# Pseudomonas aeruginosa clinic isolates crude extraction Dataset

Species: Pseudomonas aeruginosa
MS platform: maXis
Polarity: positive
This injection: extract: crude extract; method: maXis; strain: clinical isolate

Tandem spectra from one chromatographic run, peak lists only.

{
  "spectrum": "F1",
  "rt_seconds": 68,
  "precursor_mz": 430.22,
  "peaks": [[411.04, 10], [354.87, 10], [339.31, 12], [336.02, 10], [332.14, 25], [322.50, 11], [320.61, 10], [317.15, 16], [307.41, 11], [290.02, 11], [285.06, 10], [283.08, 28], [276.97, 10], [258.95, 10], [251.52, 11], [245.11, 17], [243.07, 10], [241.08, 25], [235.09, 20], [217.11, 53], [211.10, 17], [203.10, 100], [195.07, 12], [187.14, 11], [185.09, 23], [183.10, 11], [181.09, 17], [171.11, 12], [157.09, 21], [141.10, 22], [132.03, 11], [108.73, 10], [66.03, 12], [63.16, 11], [58.09, 11], [47.95, 10]]
}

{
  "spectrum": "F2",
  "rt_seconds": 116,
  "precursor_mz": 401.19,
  "peaks": [[368.86, 22], [354.87, 41], [353.87, 14], [349.85, 14], [321.86, 23], [320.86, 14], [314.58, 15], [313.08, 17], [306.85, 16], [303.13, 34], [302.12, 100], [280.12, 19], [270.10, 14], [245.04, 14], [243.07, 14], [234.45, 14], [205.07, 44], [188.07, 14], [187.11, 16], [184.55, 14], [176.99, 14], [176.06, 14], [174.09, 15], [173.08, 19], [171.04, 14], [170.04, 18], [169.13, 74], [156.62, 14], [155.08, 78], [128.08, 16], [127.08, 22], [126.05, 14], [116.07, 22], [113.81, 17], [96.62, 15], [67.44, 14]]
}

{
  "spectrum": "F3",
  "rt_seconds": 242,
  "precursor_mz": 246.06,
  "peaks": [[246.14, 13], [244.16, 34], [217.94, 11], [215.80, 11], [213.91, 13], [212.91, 24], [205.05, 11], [205.02, 13], [204.40, 14], [203.91, 11], [203.05, 15], [194.90, 19], [188.88, 14], [186.91, 12], [186.08, 11], [186.05, 15], [178.99, 14], [173.08, 16], [172.37, 13], [172.07, 38], [172.02, 13], [165.50, 12], [160.07, 22], [159.49, 12], [159.06, 100], [158.06, 22], [157.58, 11], [154.09, 12], [147.04, 11], [144.04, 11], [132.04, 11], [130.06, 14], [118.04, 12], [117.53, 11], [116.05, 13], [66.37, 13]]
}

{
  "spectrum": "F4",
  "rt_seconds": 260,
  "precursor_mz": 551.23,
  "peaks": [[551.23, 100], [549.34, 20], [534.22, 26], [533.22, 99], [531.35, 15], [508.00, 12], [505.23, 23], [452.30, 17], [439.16, 25], [438.15, 64], [421.15, 13], [420.14, 35], [406.30, 24], [358.55, 11], [358.14, 11], [355.12, 12], [336.06, 11], [324.23, 12], [315.17, 10], [307.35, 15], [307.10, 10], [305.09, 18], [302.63, 12], [271.09, 12], [261.13, 13], [251.13, 19], [244.12, 31], [232.13, 11], [230.15, 20], [229.15, 15], [158.25, 10], [138.05, 12], [137.34, 11], [130.05, 11], [110.07, 20], [85.08, 11]]
}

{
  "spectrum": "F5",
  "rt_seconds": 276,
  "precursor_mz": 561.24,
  "peaks": [[561.32, 10], [561.24, 100], [525.25, 10], [512.09, 10], [507.98, 10], [507.48, 15], [507.44, 10], [489.46, 10], [481.73, 11], [474.61, 12], [461.75, 11], [454.74, 12], [448.73, 10], [440.36, 11], [433.30, 11], [430.18, 10], [422.09, 10], [398.23, 11], [389.88, 11], [388.88, 10], [388.82, 12], [387.53, 10], [370.87, 15], [337.90, 10], [326.20, 16], [291.01, 10], [290.90, 10], [282.14, 14], [229.15, 11], [223.09, 10], [217.12, 10], [211.13, 10], [198.39, 10], [159.07, 10], [147.11, 10], [94.30, 10]]
}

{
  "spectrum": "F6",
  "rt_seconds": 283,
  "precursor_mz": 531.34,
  "peaks": [[531.61, 1], [531.44, 2], [531.34, 100], [529.37, 1], [514.34, 2], [513.33, 3], [511.53, 1], [509.64, 1], [486.46, 1], [432.80, 1], [432.08, 1], [420.70, 1], [419.84, 1], [381.69, 1], [380.75, 1], [374.84, 1], [354.32, 1], [326.09, 1], [321.48, 1], [315.16, 1], [315.09, 1], [288.19, 1], [286.17, 1], [279.23, 1], [272.92, 1], [262.92, 2], [253.13, 1], [236.12, 3], [235.11, 17], [229.15, 3], [215.11, 1], [155.08, 1], [107.08, 2], [105.27, 1], [90.36, 1], [86.01, 1]]
}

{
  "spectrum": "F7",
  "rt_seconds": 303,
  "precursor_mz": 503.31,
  "peaks": [[468.84, 6], [437.83, 6], [398.31, 6], [394.84, 6], [380.43, 8], [360.64, 8], [354.29, 6], [351.85, 6], [345.40, 7], [329.87, 7], [321.86, 6], [321.37, 7], [320.88, 7], [309.00, 6], [299.90, 6], [299.33, 6], [278.91, 6], [277.13, 7], [264.20, 7], [261.16, 18], [260.16, 45], [246.17, 10], [245.17, 16], [244.27, 8], [244.16, 100], [244.12, 6], [242.15, 6], [224.23, 6], [218.93, 6], [206.06, 6], [201.92, 7], [75.29, 7], [73.17, 7], [73.10, 6], [64.61, 6], [48.38, 6]]
}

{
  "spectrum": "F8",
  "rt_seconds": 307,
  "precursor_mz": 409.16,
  "peaks": [[409.17, 40], [370.88, 21], [368.87, 14], [357.23, 17], [352.86, 16], [350.86, 11], [340.22, 18], [339.21, 100], [338.24, 10], [334.85, 18], [332.85, 12], [325.84, 11], [322.21, 26], [321.20, 69], [317.83, 11], [316.84, 18], [314.84, 12], [294.13, 13], [292.90, 11], [286.10, 10], [276.12, 22], [274.89, 13], [274.10, 13], [273.03, 10], [272.09, 15], [239.05, 10], [237.19, 10], [232.92, 11], [215.91, 11], [205.80, 10], [205.07, 11], [187.00, 10], [178.05, 12], [149.02, 10], [109.31, 11], [70.30, 13]]
}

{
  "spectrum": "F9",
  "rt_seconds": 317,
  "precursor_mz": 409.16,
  "peaks": [[409.16, 100], [374.84, 11], [370.87, 17], [359.84, 11], [355.85, 12], [352.86, 14], [340.22, 24], [339.21, 60], [334.85, 18], [332.85, 17], [322.21, 11], [321.20, 48], [314.84, 11], [305.22, 13], [292.90, 13], [288.89, 11], [274.89, 19], [274.14, 11], [261.98, 10], [259.00, 11], [252.91, 11], [251.90, 11], [248.41, 11], [243.46, 13], [227.12, 10], [223.92, 18], [205.92, 11], [204.55, 12], [196.15, 11], [189.53, 12], [123.04, 11], [110.36, 11], [101.05, 10], [78.05, 10], [76.97, 10], [45.26, 11]]
}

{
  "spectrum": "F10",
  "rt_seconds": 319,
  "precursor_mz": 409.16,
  "peaks": [[409.16, 100], [406.26, 9], [371.23, 9], [370.87, 20], [358.37, 10], [357.22, 10], [354.23, 10], [352.86, 23], [341.86, 10], [340.22, 21], [339.21, 65], [334.85, 11], [332.85, 16], [329.00, 9], [323.22, 17], [322.21, 13], [322.19, 10], [321.20, 25], [316.84, 23], [314.84, 10], [312.38, 9], [311.12, 10], [308.88, 9], [301.13, 9], [292.90, 9], [285.96, 9], [281.05, 10], [274.13, 15], [264.37, 10], [257.01, 10], [256.88, 10], [242.89, 9], [207.09, 9], [201.96, 9], [176.93, 9], [135.05, 10]]
}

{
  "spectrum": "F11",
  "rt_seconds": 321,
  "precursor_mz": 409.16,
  "peaks": [[409.16, 100], [380.98, 11], [380.95, 12], [370.87, 24], [368.87, 17], [364.35, 10], [356.66, 11], [352.86, 19], [341.21, 13], [340.21, 17], [339.21, 51], [336.85, 13], [330.96, 11], [322.38, 10], [322.20, 15], [321.88, 12], [321.20, 62], [316.85, 21], [308.36, 12], [299.89, 13], [288.57, 12], [284.85, 12], [282.55, 11], [274.89, 19], [274.14, 13], [270.92, 11], [269.91, 10], [259.30, 11], [245.53, 10], [244.36, 10], [226.91, 11], [207.68, 10], [196.91, 12], [179.10, 12], [166.59, 11], [159.04, 13]]
}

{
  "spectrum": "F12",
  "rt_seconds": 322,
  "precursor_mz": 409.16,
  "peaks": [[409.16, 100], [406.25, 14], [386.88, 18], [375.18, 13], [370.87, 33], [368.88, 18], [357.22, 14], [352.86, 17], [343.86, 13], [340.21, 26], [339.21, 29], [334.86, 20], [329.89, 12], [322.20, 21], [321.21, 63], [320.17, 11], [319.91, 11], [316.84, 19], [316.11, 11], [310.90, 18], [296.10, 12], [292.90, 13], [274.13, 15], [261.15, 13], [245.24, 12], [223.92, 20], [202.41, 12], [187.95, 13], [182.68, 12], [181.04, 13], [175.04, 11], [167.03, 12], [166.97, 12], [157.01, 11], [123.11, 12], [109.56, 15]]
}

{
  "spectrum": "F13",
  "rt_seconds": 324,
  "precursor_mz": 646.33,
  "peaks": [[646.34, 8], [599.08, 3], [581.76, 2], [537.60, 2], [514.54, 3], [499.27, 6], [475.19, 2], [438.19, 3], [414.81, 2], [409.16, 2], [353.22, 8], [352.92, 2], [349.20, 3], [346.50, 2], [345.15, 2], [327.04, 2], [315.09, 4], [285.12, 2], [280.12, 2], [261.16, 17], [260.16, 100], [258.18, 8], [250.25, 2], [228.76, 2], [224.99, 2], [223.88, 2], [216.87, 2], [213.75, 3], [209.23, 2], [205.65, 2], [175.82, 2], [172.82, 2], [151.74, 3], [141.00, 2], [117.82, 2], [103.67, 2]]
}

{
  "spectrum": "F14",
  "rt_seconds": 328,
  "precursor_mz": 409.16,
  "peaks": [[409.17, 100], [370.88, 11], [360.99, 5], [359.23, 8], [356.85, 6], [353.98, 6], [352.86, 7], [349.87, 6], [340.23, 9], [340.22, 8], [339.21, 51], [334.85, 8], [332.85, 8], [321.20, 22], [302.20, 6], [300.39, 6], [292.90, 10], [287.90, 6], [287.07, 6], [278.03, 6], [274.14, 6], [267.06, 5], [263.23, 6], [257.15, 5], [255.34, 6], [255.04, 6], [248.07, 5], [240.53, 6], [235.11, 5], [232.93, 6], [230.93, 7], [214.92, 6], [210.09, 6], [186.07, 6], [151.01, 7], [121.58, 5]]
}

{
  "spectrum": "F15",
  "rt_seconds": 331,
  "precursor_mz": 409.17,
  "peaks": [[409.16, 100], [409.08, 6], [378.02, 8], [370.87, 9], [357.21, 7], [356.23, 6], [354.87, 6], [354.52, 6], [352.86, 12], [350.87, 11], [345.80, 6], [339.21, 46], [334.85, 10], [332.85, 7], [329.88, 6], [322.30, 10], [321.20, 18], [316.84, 10], [314.56, 7], [292.90, 7], [292.08, 6], [279.60, 6], [252.03, 6], [234.39, 6], [232.53, 6], [230.92, 7], [223.92, 7], [196.31, 6], [193.99, 6], [188.11, 7], [176.06, 7], [175.12, 6], [167.33, 6], [141.61, 7], [135.11, 6], [128.59, 6]]
}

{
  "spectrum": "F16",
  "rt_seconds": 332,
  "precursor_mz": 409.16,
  "peaks": [[409.16, 100], [376.40, 6], [371.87, 6], [370.87, 7], [369.87, 6], [368.87, 10], [358.42, 6], [357.22, 6], [352.86, 16], [351.07, 6], [341.85, 7], [340.22, 6], [339.21, 48], [334.85, 9], [323.43, 6], [323.31, 6], [322.31, 8], [322.21, 8], [321.21, 32], [316.84, 11], [314.85, 9], [304.50, 6], [302.17, 6], [296.48, 6], [290.13, 6], [276.15, 6], [270.65, 6], [247.12, 6], [241.10, 6], [213.12, 6], [206.18, 6], [203.00, 6], [198.41, 6], [176.10, 5], [143.95, 5], [135.07, 6]]
}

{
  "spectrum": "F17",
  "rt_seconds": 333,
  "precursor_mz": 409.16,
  "peaks": [[409.16, 100], [409.11, 4], [392.66, 3], [379.10, 3], [370.87, 8], [362.17, 4], [358.61, 4], [358.22, 4], [357.23, 8], [352.87, 10], [340.21, 8], [339.21, 27], [334.85, 6], [324.84, 4], [323.17, 3], [322.20, 4], [321.20, 13], [316.84, 5], [309.14, 3], [309.11, 3], [299.57, 4], [294.87, 4], [285.36, 3], [283.22, 3], [242.20, 3], [234.05, 3], [232.11, 4], [228.49, 4], [207.83, 4], [205.91, 4], [205.05, 4], [193.94, 4], [193.04, 4], [130.24, 4], [129.60, 3], [117.34, 4]]
}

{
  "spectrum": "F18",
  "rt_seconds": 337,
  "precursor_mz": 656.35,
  "peaks": [[606.71, 6], [586.71, 5], [542.79, 6], [503.67, 5], [473.13, 7], [465.12, 6], [463.75, 6], [463.28, 5], [430.83, 6], [412.32, 6], [409.17, 8], [393.80, 6], [387.17, 6], [381.24, 6], [349.84, 6], [344.17, 6], [339.21, 6], [335.14, 5], [287.17, 6], [273.20, 18], [272.19, 80], [272.15, 8], [271.53, 5], [271.18, 34], [270.18, 100], [268.96, 6], [252.03, 6], [251.04, 5], [246.17, 5], [227.08, 6], [190.51, 5], [184.08, 6], [159.60, 5], [149.39, 6], [117.54, 7], [106.98, 5]]
}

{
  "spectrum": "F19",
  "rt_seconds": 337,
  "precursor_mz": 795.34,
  "peaks": [[778.63, 14], [722.90, 17], [721.64, 17], [688.77, 13], [687.76, 12], [668.36, 15], [623.68, 11], [614.74, 15], [594.73, 12], [582.75, 13], [581.05, 15], [560.74, 11], [558.75, 12], [550.30, 12], [533.25, 21], [528.32, 12], [526.79, 13], [516.09, 15], [498.97, 20], [492.81, 16], [475.94, 11], [454.33, 11], [450.19, 13], [410.17, 27], [409.16, 100], [405.60, 11], [369.04, 15], [318.16, 12], [292.16, 11], [288.19, 11], [258.14, 11], [229.15, 12], [168.04, 13], [102.04, 11], [99.82, 16], [94.41, 11]]
}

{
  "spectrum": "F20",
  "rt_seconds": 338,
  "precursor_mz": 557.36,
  "peaks": [[289.19, 4], [288.19, 15], [287.18, 22], [286.17, 100], [273.20, 10], [272.19, 38], [271.18, 11], [270.18, 45]]
}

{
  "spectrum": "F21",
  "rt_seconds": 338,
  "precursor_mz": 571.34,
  "peaks": [[488.80, 3], [437.18, 3], [402.56, 2], [301.91, 2], [289.19, 3], [288.19, 17], [288.08, 2], [287.18, 24], [286.17, 100], [271.86, 2], [269.61, 2], [167.49, 2], [145.11, 2], [111.52, 2], [46.22, 2]]
}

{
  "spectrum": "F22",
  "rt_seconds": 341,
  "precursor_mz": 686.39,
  "peaks": [[437.18, 2], [274.17, 7], [273.20, 21], [272.19, 100], [271.18, 19], [270.18, 88]]
}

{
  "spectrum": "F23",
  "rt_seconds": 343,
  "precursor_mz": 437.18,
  "peaks": [[437.18, 100], [435.21, 11], [405.94, 7], [404.21, 8], [400.99, 7], [399.83, 7], [367.19, 7], [359.88, 7], [335.14, 7], [334.16, 7], [332.86, 11], [330.89, 7], [329.88, 8], [310.12, 7], [303.17, 10], [302.16, 7], [292.09, 7], [273.19, 7], [263.14, 7], [248.14, 7], [246.13, 10], [245.17, 7], [244.63, 8], [244.15, 9], [232.94, 8], [230.15, 7], [223.92, 7], [217.12, 7], [211.14, 10], [204.07, 7], [198.00, 8], [176.01, 7], [168.31, 7], [147.11, 7], [127.11, 7], [77.06, 8]]
}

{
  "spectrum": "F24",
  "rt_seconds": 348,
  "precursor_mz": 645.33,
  "peaks": [[645.33, 100], [643.60, 3], [628.18, 2], [562.64, 2], [523.43, 2], [510.18, 4], [503.23, 6], [501.30, 3], [499.27, 13], [498.30, 2], [492.96, 2], [489.30, 2], [479.61, 2], [476.22, 2], [475.20, 8], [457.30, 2], [377.62, 2], [373.22, 3], [362.24, 2], [356.24, 3], [354.22, 5], [353.22, 33], [321.20, 2], [317.10, 4], [316.09, 3], [315.10, 13], [290.15, 2], [289.18, 2], [283.07, 2], [245.83, 2], [240.91, 3], [183.10, 3], [167.07, 2], [139.04, 3], [135.11, 2], [55.65, 2]]
}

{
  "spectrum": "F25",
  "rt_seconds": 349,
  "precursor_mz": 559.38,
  "peaks": [[535.25, 2], [501.12, 2], [421.55, 2], [395.48, 3], [346.81, 2], [333.36, 3], [290.20, 3], [289.19, 15], [288.19, 100], [286.18, 7], [274.73, 2], [274.19, 4], [273.20, 11], [272.89, 2], [272.29, 2], [272.19, 71], [271.18, 9], [270.39, 2], [270.18, 24], [239.04, 2], [234.89, 2], [154.21, 2]]
}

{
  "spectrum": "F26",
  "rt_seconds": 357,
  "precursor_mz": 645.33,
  "peaks": [[645.33, 100], [616.94, 16], [548.74, 15], [536.33, 15], [532.30, 17], [515.10, 19], [503.41, 15], [502.70, 15], [500.28, 15], [499.27, 37], [475.20, 31], [464.78, 15], [449.91, 15], [432.82, 15], [420.33, 15], [417.83, 16], [413.80, 15], [402.36, 20], [396.00, 14], [362.16, 15], [353.22, 51], [341.06, 16], [339.29, 14], [338.33, 15], [320.19, 16], [317.11, 15], [315.09, 31], [308.34, 14], [292.90, 19], [286.17, 15], [213.12, 16], [210.98, 15], [191.07, 14], [177.79, 15], [162.76, 15], [106.02, 15]]
}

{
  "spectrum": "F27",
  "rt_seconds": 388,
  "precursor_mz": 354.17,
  "peaks": [[333.18, 21], [331.13, 35], [317.11, 22], [315.21, 18], [315.18, 22], [299.10, 21], [299.07, 27], [297.86, 18], [288.11, 18], [287.11, 57], [273.13, 23], [263.11, 34], [262.08, 17], [245.10, 28], [227.09, 100], [210.05, 17], [209.08, 45], [205.04, 22], [203.09, 22], [203.02, 30], [196.58, 17], [187.02, 36], [185.08, 23], [185.01, 65], [175.54, 17], [173.07, 17], [158.99, 26], [153.12, 31], [145.02, 18], [129.05, 40], [124.98, 29], [111.11, 17], [100.36, 17], [97.07, 17], [73.60, 18], [55.79, 16]]
}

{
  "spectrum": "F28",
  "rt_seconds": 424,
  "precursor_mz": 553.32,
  "peaks": [[553.32, 100], [551.34, 3], [504.46, 3], [426.83, 3], [409.28, 3], [408.27, 12], [407.26, 41], [405.65, 3], [403.21, 2], [395.46, 3], [384.09, 3], [373.96, 3], [361.86, 3], [359.18, 4], [358.18, 9], [357.18, 45], [293.53, 3], [293.16, 8], [288.19, 3], [287.11, 3], [270.18, 3], [268.16, 6], [264.16, 2], [258.14, 4], [229.13, 2], [212.13, 5], [211.12, 29], [201.95, 2], [173.20, 3], [172.08, 2], [170.99, 2], [169.04, 4], [119.34, 3], [111.05, 3], [92.43, 3], [68.17, 3]]
}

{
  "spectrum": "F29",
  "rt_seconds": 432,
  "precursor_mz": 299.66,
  "peaks": [[287.87, 22], [272.19, 26], [269.06, 23], [259.95, 22], [259.11, 45], [259.08, 23], [256.93, 24], [246.09, 23], [245.62, 26], [245.10, 42], [243.05, 25], [241.10, 28], [232.93, 23], [228.10, 56], [227.09, 49], [223.09, 100], [220.09, 24], [215.09, 23], [209.08, 77], [199.05, 37], [185.08, 39], [185.01, 38], [176.07, 30], [171.03, 23], [168.08, 22], [167.03, 41], [156.01, 23], [134.06, 26], [127.11, 24], [122.46, 23], [121.65, 26], [109.64, 25], [102.02, 24], [72.14, 25], [61.62, 24], [49.78, 24]]
}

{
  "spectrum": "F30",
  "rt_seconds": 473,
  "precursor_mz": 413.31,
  "peaks": [[413.31, 100], [413.23, 6], [410.29, 5], [398.96, 5], [393.23, 4], [375.18, 4], [370.88, 8], [353.86, 4], [352.87, 4], [344.14, 7], [335.84, 4], [334.86, 10], [327.88, 5], [318.84, 7], [315.84, 6], [300.37, 6], [300.03, 5], [293.87, 5], [292.89, 7], [286.22, 5], [268.54, 4], [267.44, 5], [254.62, 4], [245.06, 4], [241.10, 4], [221.90, 5], [203.10, 4], [177.61, 6], [170.97, 5], [163.14, 7], [139.14, 4], [137.13, 6], [135.10, 6], [126.03, 5], [101.53, 4], [99.59, 4]]
}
